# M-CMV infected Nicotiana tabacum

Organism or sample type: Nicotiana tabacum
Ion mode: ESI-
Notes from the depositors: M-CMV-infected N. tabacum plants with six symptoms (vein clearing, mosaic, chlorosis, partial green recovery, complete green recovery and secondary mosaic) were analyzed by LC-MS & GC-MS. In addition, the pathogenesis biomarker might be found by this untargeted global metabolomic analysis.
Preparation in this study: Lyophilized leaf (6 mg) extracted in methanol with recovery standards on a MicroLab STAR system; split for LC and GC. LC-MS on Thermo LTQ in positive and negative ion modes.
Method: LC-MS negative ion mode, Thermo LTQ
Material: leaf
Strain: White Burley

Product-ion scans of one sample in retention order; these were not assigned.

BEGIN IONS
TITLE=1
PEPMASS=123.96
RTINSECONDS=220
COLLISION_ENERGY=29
61.76 100
79.71 64
123.86 60
104.92 24
78.91 10
103.88 8
92.82 8
91.78 6
59.81 6
90.78 3
END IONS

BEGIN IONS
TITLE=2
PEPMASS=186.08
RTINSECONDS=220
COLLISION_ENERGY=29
166.90 100
146.92 56
123.91 52
147.86 50
167.95 49
166.01 31
125.04 29
90.85 23
92.86 21
141.05 21
91.91 21
145.99 20
123.03 20
115.80 18
116.95 17
89.80 17
154.86 16
121.93 12
148.96 11
88.80 10
186.00 8
120.84 8
153.90 7
134.88 7
135.87 7
115.01 6
110.62 6
103.45 5
165.02 5
169.01 5
152.83 5
142.15 5
111.77 4
140.13 4
93.92 3
102.24 3
END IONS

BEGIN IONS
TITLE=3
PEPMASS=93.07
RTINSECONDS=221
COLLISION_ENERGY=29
92.72 100
91.87 5
END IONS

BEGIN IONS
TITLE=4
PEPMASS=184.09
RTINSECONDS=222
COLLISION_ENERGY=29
165.83 100
164.84 80
88.63 52
146.86 32
120.82 29
139.00 29
140.83 28
145.90 26
139.93 18
131.95 15
123.88 14
153.97 14
91.80 14
119.75 13
90.69 13
155.04 12
170.85 10
152.98 10
147.94 10
68.74 9
115.80 9
184.19 9
102.95 8
132.95 8
114.81 8
166.95 8
144.76 8
156.06 8
133.94 7
163.78 7
92.83 7
121.91 7
110.91 6
122.90 6
89.76 5
109.78 5
END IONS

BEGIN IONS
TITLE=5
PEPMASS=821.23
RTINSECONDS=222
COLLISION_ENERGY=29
698.33 100
803.41 30
699.25 10
771.33 5
804.43 5
789.33 4
666.40 3
END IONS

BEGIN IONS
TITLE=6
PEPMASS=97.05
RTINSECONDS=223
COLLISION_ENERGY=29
96.67 100
52.66 3
END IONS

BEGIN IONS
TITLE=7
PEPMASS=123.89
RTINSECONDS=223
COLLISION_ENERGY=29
61.67 100
79.53 63
123.79 44
104.72 20
103.92 7
91.92 5
59.73 5
92.75 5
90.81 4
END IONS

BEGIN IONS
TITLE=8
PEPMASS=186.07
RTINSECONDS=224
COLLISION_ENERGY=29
166.97 100
147.89 50
168.01 42
124.04 42
147.02 42
165.91 33
92.73 28
124.98 25
91.80 23
122.94 18
115.81 17
121.96 16
149.00 15
140.96 14
134.91 13
116.87 13
90.85 12
89.83 12
153.84 12
146.08 11
89.02 9
185.95 8
154.78 8
155.82 7
164.89 7
93.95 7
135.85 6
110.36 6
168.95 5
153.16 5
141.89 4
170.88 4
72.78 4
114.93 4
104.29 3
139.87 3
END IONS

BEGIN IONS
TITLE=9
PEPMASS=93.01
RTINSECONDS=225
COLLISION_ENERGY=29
92.73 100
91.81 6
END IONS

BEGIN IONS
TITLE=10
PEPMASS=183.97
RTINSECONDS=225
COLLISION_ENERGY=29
164.98 100
166.01 96
88.90 61
146.89 30
139.05 28
120.81 27
145.88 26
90.84 23
89.86 22
155.02 20
139.98 19
92.88 18
119.68 16
91.98 16
131.98 15
170.89 15
140.94 15
144.93 14
133.78 12
163.93 11
167.03 11
132.88 11
115.93 10
152.98 10
153.84 10
122.76 9
155.94 9
115.11 9
123.92 9
68.87 8
147.72 8
136.73 7
121.78 7
152.27 6
100.53 5
109.99 5
END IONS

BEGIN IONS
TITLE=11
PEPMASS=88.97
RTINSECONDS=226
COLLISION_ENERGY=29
88.80 100
70.88 1
END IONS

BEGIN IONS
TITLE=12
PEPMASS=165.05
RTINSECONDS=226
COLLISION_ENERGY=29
136.97 100
146.94 76
148.63 64
132.88 48
164.95 43
120.90 38
73.85 29
100.72 27
101.71 25
74.73 22
92.87 21
135.93 21
133.96 16
102.81 14
149.87 12
86.82 10
60.68 10
59.82 9
117.97 9
118.83 9
119.97 9
137.93 9
75.73 9
134.81 8
91.95 7
99.89 7
83.88 7
114.86 6
131.94 5
146.15 5
116.94 5
104.74 5
121.77 4
103.80 4
84.88 4
105.87 3
END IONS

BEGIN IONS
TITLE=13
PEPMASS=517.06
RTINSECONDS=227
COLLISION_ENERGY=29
337.12 100
350.98 85
352.14 8
178.93 6
214.92 5
END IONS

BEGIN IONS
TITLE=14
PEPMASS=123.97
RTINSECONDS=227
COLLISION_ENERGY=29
61.68 100
123.99 64
79.87 34
79.26 32
104.78 24
103.99 13
59.88 8
90.70 5
END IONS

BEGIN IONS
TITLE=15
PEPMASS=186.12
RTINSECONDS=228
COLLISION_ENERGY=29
166.83 100
123.82 51
167.90 45
165.97 44
146.84 42
91.93 34
147.94 34
124.87 25
92.83 22
121.75 21
145.93 20
90.83 17
140.90 17
154.95 14
115.86 14
89.83 13
116.85 12
122.90 9
148.95 9
115.15 7
135.05 7
135.97 7
110.81 6
88.88 6
87.86 5
120.82 5
154.04 5
111.79 5
168.99 5
72.60 5
93.78 4
152.88 4
102.87 4
186.06 4
110.08 3
103.92 3
END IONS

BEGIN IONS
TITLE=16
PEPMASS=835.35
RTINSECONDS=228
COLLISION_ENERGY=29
803.29 100
771.49 21
804.35 9
END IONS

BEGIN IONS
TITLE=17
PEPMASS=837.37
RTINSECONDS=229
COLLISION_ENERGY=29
803.52 100
804.38 38
771.57 14
805.38 10
772.55 8
END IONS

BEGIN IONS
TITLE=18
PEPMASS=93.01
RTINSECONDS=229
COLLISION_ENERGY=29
92.80 100
73.85 1
72.88 1
61.93 1
END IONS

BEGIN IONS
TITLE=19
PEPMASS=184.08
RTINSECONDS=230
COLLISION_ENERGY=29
165.93 100
164.80 75
88.79 68
138.74 43
140.97 34
120.93 34
139.88 28
146.00 23
90.90 21
154.93 20
122.93 18
115.88 18
92.87 17
146.98 16
123.92 16
133.72 15
163.85 15
91.83 15
114.77 14
144.92 14
68.81 13
119.97 11
132.85 10
89.85 10
152.91 10
121.95 7
131.93 7
170.88 7
148.06 7
153.83 6
156.03 6
166.96 6
71.80 5
70.87 5
136.94 4
116.87 4
END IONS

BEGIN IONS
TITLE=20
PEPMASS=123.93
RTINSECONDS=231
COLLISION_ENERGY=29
61.74 100
79.65 85
123.81 41
104.85 21
103.87 10
91.83 8
90.73 6
105.86 4
59.73 3
92.83 3
END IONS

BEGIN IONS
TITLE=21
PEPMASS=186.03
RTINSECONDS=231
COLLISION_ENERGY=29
166.95 100
166.08 70
146.86 50
147.99 47
168.04 46
123.91 44
91.84 33
125.01 32
92.94 26
90.90 25
146.03 25
115.93 22
123.18 21
141.01 17
134.65 13
89.82 13
148.94 12
121.88 12
154.91 11
165.34 11
116.96 10
135.98 9
120.88 8
142.09 8
154.08 8
111.72 7
87.82 6
102.75 6
133.84 6
114.75 5
88.78 5
103.83 5
110.81 5
186.02 5
109.80 4
125.66 3
END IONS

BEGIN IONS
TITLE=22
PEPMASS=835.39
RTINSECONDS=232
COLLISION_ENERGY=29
803.42 100
804.43 36
771.41 32
772.42 14
712.27 5
727.41 4
END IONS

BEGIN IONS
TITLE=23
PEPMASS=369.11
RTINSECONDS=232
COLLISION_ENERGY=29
178.86 100
160.84 13
142.92 11
130.87 6
118.84 5
112.92 4
END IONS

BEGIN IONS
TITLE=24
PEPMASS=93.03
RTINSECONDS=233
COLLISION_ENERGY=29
92.77 100
73.91 1
73.09 1
END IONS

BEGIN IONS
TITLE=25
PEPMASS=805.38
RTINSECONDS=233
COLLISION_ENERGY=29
773.38 100
774.36 43
729.44 15
682.28 6
730.52 6
650.28 4
END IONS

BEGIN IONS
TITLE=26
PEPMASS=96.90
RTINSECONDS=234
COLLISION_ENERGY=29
96.77 100
52.63 4
END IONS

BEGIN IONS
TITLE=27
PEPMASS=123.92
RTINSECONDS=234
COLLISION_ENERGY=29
61.69 100
79.86 55
123.86 29
79.17 23
104.88 8
103.87 7
59.84 5
92.79 3
END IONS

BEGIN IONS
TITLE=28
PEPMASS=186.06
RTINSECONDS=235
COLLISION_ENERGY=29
166.99 100
168.04 55
166.11 47
147.06 46
147.88 46
90.81 31
123.99 30
92.81 26
91.88 25
124.93 24
141.00 22
145.94 18
154.95 16
115.85 15
134.77 14
89.91 13
116.93 13
122.01 13
135.84 13
148.90 10
122.88 10
153.91 9
139.97 8
164.97 7
121.28 7
103.97 7
141.92 7
155.86 6
88.90 6
136.85 5
168.91 5
170.87 5
72.86 5
110.82 4
93.87 4
156.91 4
END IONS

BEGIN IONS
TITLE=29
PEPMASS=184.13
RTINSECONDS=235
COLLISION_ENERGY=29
165.94 100
164.73 80
88.78 55
140.97 38
145.95 30
140.06 22
139.05 21
120.99 20
146.87 20
134.00 17
90.81 17
115.78 16
154.79 16
92.86 16
123.92 15
132.83 14
91.91 13
89.80 13
144.81 13
170.77 12
120.24 11
131.91 11
134.96 10
123.07 9
152.82 9
154.01 8
110.68 7
68.81 7
114.85 7
121.74 7
147.90 5
156.04 5
151.01 4
112.01 4
167.05 4
87.78 4
END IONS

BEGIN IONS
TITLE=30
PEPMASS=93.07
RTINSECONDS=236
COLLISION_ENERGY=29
92.95 100
73.92 1
END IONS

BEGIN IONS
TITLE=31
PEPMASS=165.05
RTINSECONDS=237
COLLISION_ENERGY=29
148.83 100
136.87 27
164.88 26
146.95 19
92.82 12
132.85 12
120.85 12
135.89 11
149.95 11
100.92 10
133.92 6
101.88 5
73.65 5
74.81 5
102.91 4
75.82 3
60.88 3
86.85 3
END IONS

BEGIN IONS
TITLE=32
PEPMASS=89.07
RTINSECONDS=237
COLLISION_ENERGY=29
88.70 100
87.75 13
END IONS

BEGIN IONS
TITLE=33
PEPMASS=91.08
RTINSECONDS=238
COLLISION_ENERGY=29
90.77 100
88.69 1
END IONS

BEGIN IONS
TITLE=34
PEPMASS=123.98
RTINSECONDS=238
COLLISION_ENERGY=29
61.70 100
123.87 56
79.87 55
79.17 27
104.93 19
103.93 12
91.85 6
92.71 5
59.77 5
END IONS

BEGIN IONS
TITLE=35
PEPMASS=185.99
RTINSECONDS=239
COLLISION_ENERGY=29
167.00 100
167.95 56
146.97 50
123.86 48
147.92 47
124.91 31
165.82 31
91.74 28
92.78 28
140.99 25
90.76 23
121.82 20
115.95 18
148.91 18
122.90 16
116.81 16
145.90 13
165.10 12
135.93 11
134.85 9
154.96 9
152.93 8
89.92 8
115.09 8
110.83 6
88.81 6
168.94 5
133.96 5
93.78 5
153.79 5
112.88 4
103.96 4
185.89 4
141.89 4
156.12 4
101.90 3
END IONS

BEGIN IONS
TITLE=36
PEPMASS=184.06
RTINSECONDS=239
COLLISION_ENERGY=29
165.95 100
164.99 71
88.78 66
139.06 44
146.00 32
146.97 26
154.82 25
140.98 25
120.74 23
115.81 19
123.83 17
139.95 16
145.38 13
131.80 13
68.80 13
123.02 12
132.97 11
89.83 11
91.84 11
163.91 10
170.77 10
119.74 9
122.10 9
153.84 9
90.82 7
92.89 7
166.99 6
153.06 6
134.03 6
110.81 6
114.73 5
127.99 5
152.30 5
148.09 5
157.04 4
109.86 4
END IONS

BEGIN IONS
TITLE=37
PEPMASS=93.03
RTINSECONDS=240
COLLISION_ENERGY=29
92.71 100
60.89 1
END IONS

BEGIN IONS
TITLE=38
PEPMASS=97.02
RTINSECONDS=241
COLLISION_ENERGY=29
96.73 100
52.76 3
END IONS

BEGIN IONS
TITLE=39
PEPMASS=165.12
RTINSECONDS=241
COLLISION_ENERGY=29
149.01 100
136.99 77
146.70 61
132.87 47
120.83 42
135.91 37
164.82 37
73.76 30
100.82 30
74.69 26
92.77 21
134.01 19
99.73 19
101.85 16
120.03 15
148.09 15
60.80 13
149.94 13
102.80 13
75.86 12
131.96 11
86.86 10
59.84 8
138.05 8
118.70 7
134.95 6
116.85 6
117.81 6
90.96 6
70.76 4
83.91 4
105.07 4
114.23 4
114.96 4
121.89 4
105.92 3
END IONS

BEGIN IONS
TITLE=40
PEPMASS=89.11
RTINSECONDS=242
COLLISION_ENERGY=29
88.78 100
74.88 1
END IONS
